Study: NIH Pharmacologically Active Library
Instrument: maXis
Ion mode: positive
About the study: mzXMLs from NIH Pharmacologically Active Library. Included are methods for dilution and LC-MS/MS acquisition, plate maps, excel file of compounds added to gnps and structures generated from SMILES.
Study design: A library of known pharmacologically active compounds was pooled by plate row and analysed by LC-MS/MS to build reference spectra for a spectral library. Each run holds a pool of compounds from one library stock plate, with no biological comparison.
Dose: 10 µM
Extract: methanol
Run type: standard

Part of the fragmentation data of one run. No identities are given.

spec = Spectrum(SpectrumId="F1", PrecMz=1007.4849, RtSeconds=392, mass_to_charge=[143.069, 145.061, 155.071, 157.062, 163.103, 173.004, 173.098, 191.109, 192.107, 209.115, 211.096, 229.112, 259.139, 278.148, 293.149, 294.154, 305.147, 449.252, 474.191, 477.224, 507.155, 794.981], RelativeIntensity=[454, 299, 211, 186, 179, 165, 999, 292, 222, 292, 317, 158, 278, 169, 197, 162, 257, 162, 186, 257, 183, 169])

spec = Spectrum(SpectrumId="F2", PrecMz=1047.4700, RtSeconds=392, mass_to_charge=[129.060, 173.099, 260.279, 277.145, 328.150, 376.319, 422.156, 443.227, 532.722, 535.228, 573.547, 621.248, 666.888, 689.742, 709.859, 767.700, 771.299, 776.665, 799.854, 961.496, 1001.613, 1047.469], RelativeIntensity=[143, 242, 209, 176, 151, 172, 147, 164, 225, 233, 143, 213, 205, 209, 164, 151, 143, 156, 151, 160, 156, 999])

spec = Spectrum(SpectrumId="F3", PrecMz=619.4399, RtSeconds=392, mass_to_charge=[123.047, 145.099, 151.142, 233.090, 233.181, 240.878, 275.150, 351.066, 382.082, 399.311, 437.244, 440.804, 486.852, 491.152, 498.297, 506.017, 508.016, 582.773, 599.218, 603.333, 615.419, 619.439], RelativeIntensity=[37, 39, 30, 30, 31, 33, 32, 30, 30, 30, 49, 30, 39, 34, 31, 34, 36, 30, 36, 30, 33, 999])

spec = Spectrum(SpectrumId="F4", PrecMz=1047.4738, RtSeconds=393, mass_to_charge=[135.006, 135.077, 144.080, 168.048, 229.102, 241.126, 273.038, 276.125, 374.171, 377.176, 414.158, 444.808, 467.798, 477.225, 496.716, 599.696, 616.797, 664.285, 847.018, 1032.562, 1044.273, 1047.469], RelativeIntensity=[80, 74, 80, 104, 78, 76, 68, 83, 100, 81, 78, 68, 70, 70, 89, 85, 96, 72, 74, 70, 72, 999])

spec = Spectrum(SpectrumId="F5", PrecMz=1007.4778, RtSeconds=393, mass_to_charge=[109.062, 127.079, 135.083, 138.914, 143.071, 144.077, 155.073, 171.169, 173.058, 173.098, 174.099, 191.107, 209.123, 211.100, 259.130, 264.101, 277.145, 305.154, 330.971, 345.166, 377.308, 477.221], RelativeIntensity=[192, 310, 380, 225, 999, 221, 192, 184, 192, 542, 328, 177, 317, 557, 299, 203, 265, 247, 217, 173, 177, 199])

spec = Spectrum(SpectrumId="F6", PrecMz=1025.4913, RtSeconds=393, mass_to_charge=[100.918, 109.065, 127.075, 128.085, 133.068, 135.082, 143.069, 173.095, 175.111, 206.925, 209.116, 211.099, 229.107, 259.135, 268.143, 269.109, 277.142, 278.157, 305.157, 345.169, 477.219, 495.227], RelativeIntensity=[136, 234, 303, 146, 205, 149, 999, 570, 149, 139, 190, 470, 290, 193, 136, 136, 416, 144, 308, 259, 203, 162])

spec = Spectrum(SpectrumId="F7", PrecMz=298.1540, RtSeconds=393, mass_to_charge=[65.009, 82.931, 119.088, 123.057, 124.060, 130.050, 136.048, 145.018, 155.088, 184.115, 185.064, 186.097, 197.074, 200.060, 213.147, 227.944, 239.829, 240.120, 242.093, 252.124, 270.162, 298.158], RelativeIntensity=[331, 245, 294, 288, 276, 527, 380, 282, 349, 638, 313, 288, 288, 313, 294, 276, 251, 355, 999, 257, 294, 300])

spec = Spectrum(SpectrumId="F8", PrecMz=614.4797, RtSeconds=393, mass_to_charge=[107.966, 133.068, 133.093, 134.096, 147.122, 166.897, 175.954, 177.120, 192.013, 213.877, 222.152, 240.878, 281.198, 289.072, 301.144, 314.843, 341.849, 382.124, 393.052, 465.936, 596.313, 612.568], RelativeIntensity=[863, 530, 999, 757, 802, 818, 666, 530, 711, 772, 515, 575, 681, 666, 605, 560, 772, 560, 560, 620, 590, 772])

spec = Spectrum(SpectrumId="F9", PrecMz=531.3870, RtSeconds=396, mass_to_charge=[68.038, 109.103, 123.116, 162.108, 240.119, 244.980, 295.972, 307.128, 329.734, 346.265, 349.182, 352.261, 368.266, 388.932, 405.717, 415.732, 488.329, 524.814, 528.500, 529.342, 529.837, 531.385], RelativeIntensity=[31, 61, 36, 45, 38, 38, 35, 31, 40, 37, 32, 49, 32, 46, 33, 50, 41, 31, 49, 36, 40, 999])

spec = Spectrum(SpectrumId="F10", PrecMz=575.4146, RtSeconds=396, mass_to_charge=[158.077, 161.030, 163.116, 163.915, 198.190, 237.143, 260.141, 283.811, 303.176, 305.759, 309.120, 370.025, 393.211, 478.070, 487.068, 505.937, 547.817, 557.498, 572.365, 573.360, 573.537, 575.413], RelativeIntensity=[331, 282, 184, 215, 337, 337, 282, 184, 276, 208, 264, 233, 257, 172, 159, 282, 435, 178, 276, 264, 233, 999])

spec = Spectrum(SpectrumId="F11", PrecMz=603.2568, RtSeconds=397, mass_to_charge=[121.068, 143.072, 173.095, 174.098, 191.097, 213.935, 259.134, 277.141, 302.895, 319.212, 339.224, 376.346, 386.260, 395.214, 419.988, 426.814, 471.928, 475.497, 533.490, 599.882, 600.404, 603.264], RelativeIntensity=[195, 999, 604, 169, 173, 178, 315, 178, 182, 204, 182, 231, 258, 213, 164, 204, 200, 164, 173, 173, 195, 506])

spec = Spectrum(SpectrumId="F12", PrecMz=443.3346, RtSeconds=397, mass_to_charge=[106.019, 107.979, 132.962, 135.119, 189.161, 206.974, 225.042, 225.939, 255.059, 255.800, 261.153, 311.894, 315.200, 331.059, 338.194, 370.948, 385.181, 406.270, 419.164, 419.217, 441.294, 443.336], RelativeIntensity=[68, 85, 106, 87, 81, 89, 72, 85, 97, 93, 72, 74, 78, 74, 91, 76, 79, 70, 81, 79, 89, 999])

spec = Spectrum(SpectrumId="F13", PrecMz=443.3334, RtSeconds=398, mass_to_charge=[152.951, 153.084, 155.088, 156.096, 185.880, 187.133, 203.036, 224.890, 244.211, 246.108, 283.838, 295.066, 298.068, 318.267, 318.317, 325.171, 381.020, 393.416, 395.159, 403.935, 414.799, 443.332], RelativeIntensity=[92, 86, 88, 71, 78, 102, 96, 86, 88, 76, 74, 78, 72, 94, 123, 78, 76, 90, 74, 96, 82, 999])

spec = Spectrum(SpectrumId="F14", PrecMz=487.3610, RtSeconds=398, mass_to_charge=[220.092, 227.938, 265.900, 269.011, 288.890, 305.157, 327.238, 331.174, 347.266, 366.115, 368.682, 389.022, 391.775, 418.854, 419.176, 429.256, 430.209, 437.168, 460.313, 461.278, 483.700, 487.363], RelativeIntensity=[177, 98, 209, 158, 167, 167, 116, 186, 218, 107, 88, 232, 163, 158, 205, 265, 107, 163, 121, 98, 223, 999])

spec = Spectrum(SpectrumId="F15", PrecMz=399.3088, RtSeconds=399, mass_to_charge=[113.139, 129.986, 167.000, 175.914, 191.176, 193.829, 196.119, 218.115, 233.860, 253.019, 267.902, 283.137, 296.130, 297.835, 311.300, 331.272, 339.840, 356.307, 396.327, 396.358, 397.254, 399.308], RelativeIntensity=[141, 155, 169, 67, 144, 106, 190, 151, 113, 77, 130, 141, 120, 77, 95, 123, 211, 176, 116, 84, 151, 999])

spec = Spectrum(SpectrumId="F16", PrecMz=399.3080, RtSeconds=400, mass_to_charge=[98.978, 111.082, 133.082, 144.094, 149.145, 160.884, 193.024, 197.885, 206.122, 227.779, 230.071, 230.893, 231.992, 236.139, 240.073, 283.238, 284.338, 285.312, 287.734, 295.202, 366.682, 399.310], RelativeIntensity=[117, 131, 139, 136, 106, 109, 128, 133, 109, 122, 109, 131, 114, 128, 131, 120, 112, 133, 142, 112, 109, 999])

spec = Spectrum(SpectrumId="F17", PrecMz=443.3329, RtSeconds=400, mass_to_charge=[159.124, 184.891, 186.127, 203.902, 224.946, 245.840, 271.249, 310.854, 331.113, 341.224, 359.239, 374.117, 386.174, 403.195, 424.269, 441.373, 443.336], RelativeIntensity=[255, 367, 479, 265, 408, 479, 336, 449, 377, 500, 326, 438, 316, 326, 408, 296, 999])

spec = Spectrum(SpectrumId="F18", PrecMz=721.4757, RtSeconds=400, mass_to_charge=[71.096, 97.064, 193.057, 201.118, 273.199, 283.147, 300.295, 340.324, 355.128, 379.251, 385.181, 403.223, 425.405, 445.842, 469.294, 495.272, 580.613, 657.955, 685.442, 692.327, 719.341, 721.469], RelativeIntensity=[367, 279, 292, 299, 258, 251, 238, 251, 279, 224, 251, 224, 313, 306, 299, 279, 306, 231, 251, 279, 251, 999])

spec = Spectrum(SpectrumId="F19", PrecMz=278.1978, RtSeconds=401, mass_to_charge=[107.966, 111.067, 124.021, 128.877, 132.071, 135.121, 136.074, 137.086, 149.028, 151.956, 152.111, 156.897, 161.101, 176.916, 193.998, 216.083, 219.098, 234.121, 237.125, 240.937, 245.113, 276.264], RelativeIntensity=[277, 999, 288, 243, 299, 277, 333, 293, 254, 248, 237, 124, 175, 215, 181, 181, 192, 254, 203, 248, 192, 169])

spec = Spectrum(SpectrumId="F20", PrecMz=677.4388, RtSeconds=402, mass_to_charge=[107.966, 124.935, 170.046, 267.020, 303.189, 303.955, 309.197, 321.124, 450.691, 455.177, 464.335, 464.404, 482.702, 537.708, 575.154, 601.330, 625.274, 634.454, 635.543, 639.553, 674.449, 677.441], RelativeIntensity=[202, 146, 125, 136, 104, 171, 150, 139, 118, 129, 171, 108, 129, 122, 108, 150, 150, 122, 136, 146, 108, 999])

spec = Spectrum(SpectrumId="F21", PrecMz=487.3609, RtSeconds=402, mass_to_charge=[114.952, 118.078, 135.112, 171.140, 173.209, 190.167, 205.194, 209.121, 251.151, 263.949, 284.035, 290.031, 295.113, 359.092, 368.755, 387.187, 401.191, 401.263, 443.357, 453.654, 485.130, 487.359], RelativeIntensity=[60, 75, 58, 66, 67, 58, 78, 82, 73, 78, 75, 69, 60, 61, 70, 58, 58, 96, 58, 69, 64, 999])

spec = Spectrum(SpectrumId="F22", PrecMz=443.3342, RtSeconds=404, mass_to_charge=[79.941, 95.088, 102.085, 105.072, 107.085, 110.913, 131.083, 140.962, 145.103, 147.115, 159.119, 169.090, 178.998, 207.929, 241.147, 249.860, 304.091, 332.846, 343.150, 355.169, 399.236, 443.331], RelativeIntensity=[90, 92, 100, 145, 88, 102, 108, 77, 92, 88, 96, 82, 92, 77, 94, 94, 84, 116, 110, 80, 86, 999])

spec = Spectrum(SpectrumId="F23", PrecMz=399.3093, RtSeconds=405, mass_to_charge=[91.058, 122.117, 130.154, 144.979, 145.099, 148.041, 186.116, 186.909, 197.118, 198.975, 203.127, 211.019, 221.062, 224.147, 224.833, 225.009, 231.089, 239.866, 281.085, 343.142, 353.165, 399.307], RelativeIntensity=[86, 120, 112, 86, 91, 165, 124, 108, 158, 105, 91, 91, 93, 124, 98, 100, 120, 86, 86, 100, 88, 999])

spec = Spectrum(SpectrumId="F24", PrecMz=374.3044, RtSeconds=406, mass_to_charge=[144.082, 157.072, 170.890, 194.956, 208.130, 211.100, 215.037, 219.862, 220.160, 221.174, 226.148, 244.201, 266.120, 285.157, 305.213, 311.943, 339.194, 359.213, 372.264, 372.372, 372.679, 374.299], RelativeIntensity=[500, 271, 434, 206, 565, 391, 119, 413, 348, 315, 293, 380, 326, 456, 282, 423, 315, 348, 152, 413, 206, 999])

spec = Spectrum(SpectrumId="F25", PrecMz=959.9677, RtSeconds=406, mass_to_charge=[159.189, 166.103, 197.977, 233.072, 288.109, 339.840, 385.173, 422.303, 428.222, 489.821, 536.122, 541.074, 551.844, 583.239, 649.751, 653.043, 712.354, 793.405, 802.288, 919.631, 923.813, 949.885], RelativeIntensity=[999, 773, 961, 716, 867, 942, 659, 698, 641, 679, 754, 659, 659, 622, 679, 659, 754, 641, 698, 792, 679, 641])

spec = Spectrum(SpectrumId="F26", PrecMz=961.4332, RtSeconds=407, mass_to_charge=[143.070, 191.099, 262.109, 268.887, 269.073, 278.149, 305.116, 437.189, 446.190, 489.186, 489.702, 525.434, 599.575, 718.289, 741.469, 812.944, 825.334, 875.407, 957.637, 957.729, 959.676, 961.437], RelativeIntensity=[53, 61, 73, 51, 57, 58, 63, 61, 59, 59, 48, 58, 52, 52, 52, 50, 50, 61, 53, 48, 61, 999])

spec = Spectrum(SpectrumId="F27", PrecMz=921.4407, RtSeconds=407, mass_to_charge=[135.083, 143.070, 145.013, 155.981, 161.092, 173.097, 191.110, 259.132, 277.141, 305.154, 319.940, 320.925, 333.176, 453.954, 545.963, 565.965, 566.943, 566.974, 569.255, 677.974, 789.988, 790.990], RelativeIntensity=[242, 821, 162, 157, 226, 805, 220, 590, 194, 428, 226, 175, 236, 369, 223, 321, 332, 279, 173, 744, 999, 247])

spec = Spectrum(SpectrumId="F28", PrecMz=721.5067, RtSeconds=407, mass_to_charge=[223.085, 256.039, 272.033, 290.862, 297.972, 349.852, 354.202, 355.274, 357.160, 374.329, 378.066, 411.151, 453.125, 502.107, 509.592, 535.684, 596.533, 619.693, 636.341, 653.628, 697.253, 721.506], RelativeIntensity=[66, 106, 72, 68, 82, 74, 74, 76, 76, 74, 104, 78, 78, 100, 108, 68, 82, 82, 74, 72, 70, 999])

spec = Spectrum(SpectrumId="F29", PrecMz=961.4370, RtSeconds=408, mass_to_charge=[143.069, 286.106, 301.151, 361.105, 380.815, 428.770, 449.113, 451.124, 451.157, 452.129, 489.218, 624.587, 686.307, 693.270, 750.667, 759.604, 875.357, 875.413, 876.089, 956.116, 958.382, 961.432], RelativeIntensity=[74, 59, 55, 77, 67, 64, 65, 65, 53, 79, 89, 56, 56, 59, 70, 77, 55, 86, 62, 64, 55, 999])

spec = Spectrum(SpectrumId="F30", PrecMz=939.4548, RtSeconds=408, mass_to_charge=[111.085, 117.064, 135.080, 137.949, 143.070, 144.072, 159.016, 161.101, 171.080, 173.095, 191.113, 211.094, 265.139, 277.143, 278.142, 305.146, 333.164, 334.169, 470.243, 495.258, 531.115, 569.282], RelativeIntensity=[72, 58, 156, 62, 999, 134, 57, 101, 66, 249, 68, 59, 65, 354, 76, 83, 86, 58, 64, 66, 60, 69])

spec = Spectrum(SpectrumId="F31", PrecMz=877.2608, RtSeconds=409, mass_to_charge=[107.973, 175.216, 314.864, 316.912, 324.124, 333.286, 363.925, 365.932, 389.918, 392.725, 411.122, 418.211, 449.033, 449.062, 449.125, 450.126, 451.124, 452.124, 453.121, 453.172, 467.135, 469.125], RelativeIntensity=[49, 37, 44, 37, 46, 36, 36, 44, 36, 62, 38, 39, 53, 34, 999, 262, 819, 196, 150, 37, 48, 35])

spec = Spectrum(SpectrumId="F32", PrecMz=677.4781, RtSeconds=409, mass_to_charge=[107.966, 141.121, 193.090, 237.021, 246.105, 250.176, 251.177, 253.149, 280.935, 300.309, 311.121, 399.244, 410.860, 434.185, 439.180, 449.126, 489.222, 547.505, 655.369, 675.132, 675.401, 677.479], RelativeIntensity=[53, 58, 54, 47, 54, 112, 50, 45, 50, 64, 53, 62, 56, 48, 48, 71, 49, 62, 65, 58, 62, 999])

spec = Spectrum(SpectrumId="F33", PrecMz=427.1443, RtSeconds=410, mass_to_charge=[158.975, 179.026, 180.032, 186.972, 196.992, 207.021, 212.987, 214.980, 215.002, 216.998, 228.983, 230.052, 230.981, 253.027, 255.025, 269.046, 271.014, 281.057, 285.043, 359.081, 360.082, 361.079], RelativeIntensity=[420, 674, 921, 402, 427, 364, 738, 858, 681, 636, 999, 466, 410, 603, 378, 420, 392, 505, 787, 847, 501, 593])

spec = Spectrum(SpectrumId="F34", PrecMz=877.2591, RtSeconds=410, mass_to_charge=[158.976, 206.176, 226.936, 269.798, 288.910, 361.082, 361.211, 374.772, 402.847, 427.155, 429.132, 431.136, 449.121, 449.340, 450.129, 451.122, 452.117, 453.112, 469.131, 470.139, 647.946, 677.492], RelativeIntensity=[197, 160, 153, 177, 160, 170, 136, 139, 136, 194, 146, 150, 571, 139, 302, 999, 255, 262, 150, 204, 177, 180])

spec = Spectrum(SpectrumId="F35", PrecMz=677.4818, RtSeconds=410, mass_to_charge=[116.103, 132.992, 143.071, 167.000, 178.070, 184.893, 223.061, 226.948, 250.181, 296.150, 342.254, 343.109, 356.081, 360.882, 393.175, 403.782, 551.348, 603.875, 610.511, 650.456, 667.731, 677.483], RelativeIntensity=[121, 99, 99, 90, 88, 105, 97, 112, 137, 94, 117, 99, 92, 94, 88, 94, 135, 112, 101, 99, 105, 999])

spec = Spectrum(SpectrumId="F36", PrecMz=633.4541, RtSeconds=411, mass_to_charge=[163.902, 219.752, 270.862, 300.164, 309.259, 370.258, 378.027, 384.868, 400.190, 411.780, 423.248, 435.206, 437.779, 438.150, 444.216, 447.305, 496.995, 593.827, 608.383, 626.911, 631.439, 633.451], RelativeIntensity=[67, 45, 42, 54, 74, 57, 47, 44, 70, 42, 62, 50, 67, 62, 45, 48, 47, 56, 56, 45, 67, 999])

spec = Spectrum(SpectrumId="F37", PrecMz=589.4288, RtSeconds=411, mass_to_charge=[115.076, 173.950, 200.148, 213.033, 282.270, 314.856, 391.192, 401.290, 407.365, 408.233, 408.801, 482.680, 483.778, 505.855, 508.190, 528.412, 530.596, 553.743, 557.877, 584.686, 586.357, 589.425], RelativeIntensity=[69, 57, 86, 88, 76, 64, 79, 69, 64, 69, 77, 60, 60, 59, 60, 96, 60, 90, 64, 67, 60, 999])

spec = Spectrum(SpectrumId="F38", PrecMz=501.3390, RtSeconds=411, mass_to_charge=[97.103, 143.083, 158.963, 178.168, 258.881, 261.056, 272.262, 305.185, 308.902, 329.940, 343.197, 353.176, 354.149, 358.251, 364.783, 374.221, 379.151, 379.181, 417.092, 455.321, 480.413, 501.337], RelativeIntensity=[196, 185, 221, 263, 221, 263, 185, 221, 170, 216, 247, 190, 237, 221, 165, 201, 211, 206, 170, 170, 190, 999])

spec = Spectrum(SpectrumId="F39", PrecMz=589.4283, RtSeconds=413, mass_to_charge=[139.139, 171.067, 184.893, 198.139, 219.254, 231.064, 253.155, 254.153, 259.239, 262.922, 302.139, 313.209, 335.206, 335.290, 352.211, 357.957, 362.308, 389.823, 393.312, 445.038, 509.335, 589.428], RelativeIntensity=[71, 73, 57, 73, 71, 55, 66, 57, 67, 57, 78, 67, 49, 60, 49, 52, 53, 57, 56, 56, 52, 999])

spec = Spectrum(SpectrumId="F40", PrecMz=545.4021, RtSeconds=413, mass_to_charge=[123.091, 131.103, 199.132, 211.942, 233.032, 266.828, 277.873, 291.238, 318.082, 330.178, 356.141, 358.884, 366.362, 446.202, 494.301, 505.329, 520.690, 541.841, 542.360, 543.371, 543.506, 545.396], RelativeIntensity=[57, 59, 93, 69, 57, 57, 69, 66, 67, 59, 61, 62, 66, 71, 62, 61, 76, 61, 100, 62, 73, 999])

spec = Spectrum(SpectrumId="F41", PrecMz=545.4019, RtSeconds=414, mass_to_charge=[109.105, 142.061, 158.988, 166.024, 261.147, 280.918, 293.246, 302.212, 307.208, 326.299, 332.911, 349.180, 356.791, 391.263, 433.256, 443.373, 445.055, 469.315, 479.079, 542.449, 543.464, 545.399], RelativeIntensity=[70, 92, 69, 75, 66, 77, 83, 74, 66, 64, 75, 81, 66, 63, 64, 72, 64, 74, 74, 83, 72, 999])

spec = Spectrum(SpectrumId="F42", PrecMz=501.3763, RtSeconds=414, mass_to_charge=[137.135, 157.069, 159.106, 180.920, 184.885, 219.010, 250.171, 252.946, 305.153, 315.012, 317.029, 322.234, 329.734, 330.326, 331.210, 349.248, 394.474, 398.180, 454.914, 463.546, 465.777, 501.371], RelativeIntensity=[64, 62, 62, 70, 57, 64, 88, 65, 91, 72, 67, 69, 57, 69, 72, 72, 53, 67, 78, 83, 78, 999])

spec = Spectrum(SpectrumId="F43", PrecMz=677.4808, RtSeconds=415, mass_to_charge=[102.060, 185.104, 194.070, 213.141, 221.124, 252.269, 287.055, 353.187, 387.238, 395.229, 405.227, 406.883, 408.036, 437.780, 439.229, 460.761, 505.332, 630.250, 634.539, 636.456, 663.513, 677.472], RelativeIntensity=[113, 106, 72, 99, 72, 72, 129, 88, 88, 92, 117, 88, 104, 81, 144, 77, 86, 92, 95, 83, 79, 999])

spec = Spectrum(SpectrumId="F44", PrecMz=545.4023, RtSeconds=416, mass_to_charge=[97.105, 107.052, 161.101, 185.131, 216.106, 217.091, 251.082, 271.130, 272.117, 279.113, 298.797, 363.302, 370.231, 447.259, 467.260, 506.335, 511.768, 531.386, 531.913, 543.224, 543.400, 545.404], RelativeIntensity=[337, 227, 221, 292, 234, 221, 227, 266, 260, 227, 292, 331, 221, 234, 272, 214, 221, 240, 318, 208, 240, 999])

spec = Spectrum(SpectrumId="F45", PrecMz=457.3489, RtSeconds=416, mass_to_charge=[118.063, 142.087, 144.963, 169.097, 185.088, 189.136, 215.177, 215.966, 225.122, 244.108, 314.218, 322.249, 331.229, 333.180, 351.992, 386.987, 403.290, 418.312, 431.287, 438.417, 440.399, 457.346], RelativeIntensity=[115, 107, 107, 115, 109, 125, 101, 99, 146, 155, 112, 96, 139, 120, 125, 125, 99, 99, 115, 101, 93, 999])

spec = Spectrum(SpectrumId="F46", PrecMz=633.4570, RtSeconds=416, mass_to_charge=[209.153, 234.076, 237.042, 265.105, 305.258, 312.805, 337.104, 345.162, 362.782, 392.342, 395.748, 441.293, 455.198, 504.210, 526.817, 586.218, 589.413, 595.988, 601.427, 607.010, 631.077, 633.450], RelativeIntensity=[105, 98, 101, 96, 85, 101, 85, 141, 96, 101, 98, 94, 92, 89, 105, 89, 89, 87, 118, 94, 121, 999])

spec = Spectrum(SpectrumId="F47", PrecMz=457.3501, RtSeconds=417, mass_to_charge=[185.896, 187.950, 254.922, 261.118, 277.045, 291.120, 305.783, 307.830, 309.841, 325.882, 334.089, 334.995, 356.216, 369.336, 397.472, 410.344, 415.443, 424.880, 426.929, 434.119, 455.314, 457.348], RelativeIntensity=[108, 131, 88, 98, 105, 93, 72, 93, 112, 120, 74, 84, 86, 112, 86, 76, 105, 108, 81, 88, 115, 999])

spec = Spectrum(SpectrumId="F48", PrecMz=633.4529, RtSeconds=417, mass_to_charge=[97.860, 129.984, 135.006, 135.902, 149.067, 229.172, 239.950, 244.836, 247.212, 286.180, 299.282, 301.234, 303.182, 310.314, 319.177, 323.916, 418.789, 423.007, 432.743, 472.827, 527.260, 633.455], RelativeIntensity=[149, 105, 115, 112, 103, 147, 93, 93, 130, 117, 93, 125, 95, 103, 115, 103, 125, 100, 115, 107, 85, 999])

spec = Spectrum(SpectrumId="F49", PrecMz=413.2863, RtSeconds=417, mass_to_charge=[91.024, 148.070, 165.097, 184.069, 184.899, 202.095, 231.092, 233.151, 242.878, 255.056, 271.235, 287.062, 291.205, 293.232, 296.339, 316.218, 342.225, 351.353, 370.124, 371.174, 373.255, 411.167], RelativeIntensity=[793, 706, 723, 964, 568, 603, 551, 999, 689, 620, 741, 568, 758, 723, 603, 913, 913, 500, 637, 551, 723, 809])

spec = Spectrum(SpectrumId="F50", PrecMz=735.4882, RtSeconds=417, mass_to_charge=[102.097, 135.008, 168.100, 184.892, 369.305, 369.357, 370.304, 372.249, 375.084, 377.868, 404.847, 422.246, 439.364, 470.199, 500.343, 508.918, 537.607, 554.639, 607.010, 689.496, 692.567, 735.483], RelativeIntensity=[317, 238, 299, 286, 274, 305, 341, 250, 353, 256, 225, 225, 213, 238, 286, 213, 225, 262, 225, 262, 299, 999])

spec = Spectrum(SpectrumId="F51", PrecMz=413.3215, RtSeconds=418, mass_to_charge=[74.097, 108.086, 120.083, 132.992, 135.997, 140.144, 159.076, 161.134, 162.093, 202.874, 213.900, 217.038, 220.893, 228.940, 247.957, 267.870, 313.171, 353.195, 359.334, 363.063, 396.438, 413.323], RelativeIntensity=[151, 206, 163, 151, 107, 123, 317, 186, 139, 151, 139, 127, 99, 151, 155, 166, 222, 123, 135, 186, 155, 999])

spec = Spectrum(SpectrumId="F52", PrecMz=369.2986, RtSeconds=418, mass_to_charge=[147.079, 212.143, 212.865, 251.073, 251.126, 277.188, 324.142, 358.116, 367.197, 369.294], RelativeIntensity=[317, 375, 394, 490, 394, 221, 336, 298, 259, 999])

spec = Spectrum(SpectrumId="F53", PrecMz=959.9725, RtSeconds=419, mass_to_charge=[132.992, 133.988, 145.080, 157.142, 173.107, 196.873, 208.969, 252.870, 301.100, 392.169, 416.857, 424.486, 445.207, 461.971, 492.817, 573.356, 647.344, 679.442, 680.387, 820.389, 825.031, 899.112], RelativeIntensity=[867, 773, 999, 754, 867, 867, 848, 716, 829, 773, 886, 980, 980, 829, 811, 754, 735, 848, 716, 811, 773, 829])

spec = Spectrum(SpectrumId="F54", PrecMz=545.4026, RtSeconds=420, mass_to_charge=[111.120, 116.077, 119.085, 120.087, 133.070, 156.091, 163.116, 205.054, 205.091, 207.017, 278.203, 290.265, 305.759, 329.265, 332.766, 339.957, 418.073, 507.352, 514.605, 529.227, 531.354, 545.400], RelativeIntensity=[108, 105, 133, 125, 100, 105, 93, 115, 108, 120, 138, 166, 110, 141, 105, 118, 95, 120, 108, 98, 110, 999])

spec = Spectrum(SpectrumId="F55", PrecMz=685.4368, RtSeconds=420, mass_to_charge=[169.027, 217.085, 226.951, 227.197, 241.095, 243.123, 281.866, 300.233, 319.397, 325.846, 343.231, 347.974, 353.091, 358.896, 377.455, 388.693, 421.367, 488.562, 558.099, 609.410, 683.440, 685.444], RelativeIntensity=[200, 242, 242, 291, 218, 218, 236, 230, 182, 212, 200, 212, 176, 224, 206, 303, 212, 200, 194, 266, 309, 999])

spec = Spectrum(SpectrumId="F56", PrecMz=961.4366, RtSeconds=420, mass_to_charge=[235.128, 245.070, 248.142, 332.211, 343.921, 358.218, 375.223, 383.238, 463.213, 501.702, 509.781, 514.280, 553.229, 588.795, 623.126, 685.437, 713.289, 718.876, 846.289, 866.060, 891.661, 961.432], RelativeIntensity=[920, 842, 666, 744, 725, 568, 979, 627, 588, 666, 901, 627, 568, 960, 705, 705, 744, 842, 764, 842, 607, 999])

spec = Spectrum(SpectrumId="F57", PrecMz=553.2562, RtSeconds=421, mass_to_charge=[115.972, 119.086, 143.073, 149.016, 161.099, 173.093, 179.179, 188.024, 192.217, 215.884, 216.039, 225.027, 229.977, 310.177, 314.179, 339.282, 352.063, 477.239, 493.409, 515.178, 551.320, 553.251], RelativeIntensity=[213, 139, 126, 130, 210, 163, 173, 151, 200, 136, 126, 163, 133, 204, 145, 154, 133, 148, 142, 151, 151, 999])

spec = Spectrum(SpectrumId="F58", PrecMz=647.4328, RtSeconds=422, mass_to_charge=[107.073, 108.051, 155.073, 184.890, 185.137, 232.125, 304.001, 315.150, 337.210, 410.799, 411.255, 431.217, 438.834, 440.900, 448.223, 498.959, 575.240, 594.012, 626.499, 628.473, 644.879, 647.433], RelativeIntensity=[165, 186, 186, 198, 169, 149, 161, 173, 149, 161, 145, 178, 165, 210, 169, 161, 219, 215, 149, 157, 182, 999])

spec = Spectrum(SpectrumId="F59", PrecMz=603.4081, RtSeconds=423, mass_to_charge=[131.067, 156.140, 179.035, 184.893, 230.920, 292.871, 307.174, 317.206, 323.819, 400.223, 429.252, 472.251, 483.441, 487.375, 514.338, 519.828, 554.873, 561.371, 585.597, 600.379, 601.599, 603.409], RelativeIntensity=[112, 158, 193, 177, 162, 166, 154, 193, 224, 158, 112, 112, 116, 116, 131, 166, 208, 112, 143, 228, 116, 999])

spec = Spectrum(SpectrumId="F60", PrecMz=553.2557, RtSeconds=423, mass_to_charge=[115.968, 117.955, 219.110, 250.159, 253.190, 293.744, 316.221, 337.148, 338.897, 381.945, 385.712, 397.869, 403.231, 407.201, 419.180, 422.728, 541.286, 550.498, 551.347, 551.430, 551.632, 553.251], RelativeIntensity=[441, 383, 333, 266, 350, 350, 316, 266, 366, 433, 408, 400, 266, 300, 325, 341, 358, 383, 383, 300, 316, 999])

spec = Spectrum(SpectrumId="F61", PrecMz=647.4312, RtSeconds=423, mass_to_charge=[130.157, 217.082, 230.188, 253.143, 267.967, 273.219, 299.813, 341.235, 360.334, 402.907, 429.136, 431.320, 447.756, 522.509, 545.346, 559.242, 562.381, 566.244, 592.848, 606.471, 612.898, 647.440], RelativeIntensity=[867, 632, 529, 573, 514, 602, 573, 500, 735, 500, 558, 617, 455, 558, 441, 573, 529, 500, 558, 617, 602, 999])

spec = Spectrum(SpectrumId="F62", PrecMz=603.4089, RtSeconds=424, mass_to_charge=[151.042, 184.885, 235.048, 249.153, 260.151, 284.865, 304.077, 347.173, 366.755, 375.157, 384.376, 397.159, 415.058, 457.218, 463.092, 517.281, 557.406, 568.367, 586.329, 601.418, 601.872, 603.405], RelativeIntensity=[160, 189, 240, 236, 203, 189, 146, 165, 217, 240, 165, 179, 160, 165, 184, 151, 151, 269, 221, 221, 189, 999])

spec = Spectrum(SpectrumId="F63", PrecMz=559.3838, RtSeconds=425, mass_to_charge=[107.085, 115.055, 177.168, 184.886, 247.256, 249.159, 283.935, 284.197, 285.729, 286.011, 294.150, 372.191, 381.323, 391.310, 414.872, 444.695, 486.808, 489.451, 538.502, 554.934, 557.708, 559.377], RelativeIntensity=[98, 126, 109, 120, 112, 142, 109, 142, 87, 95, 154, 117, 159, 103, 123, 100, 100, 112, 89, 100, 100, 999])
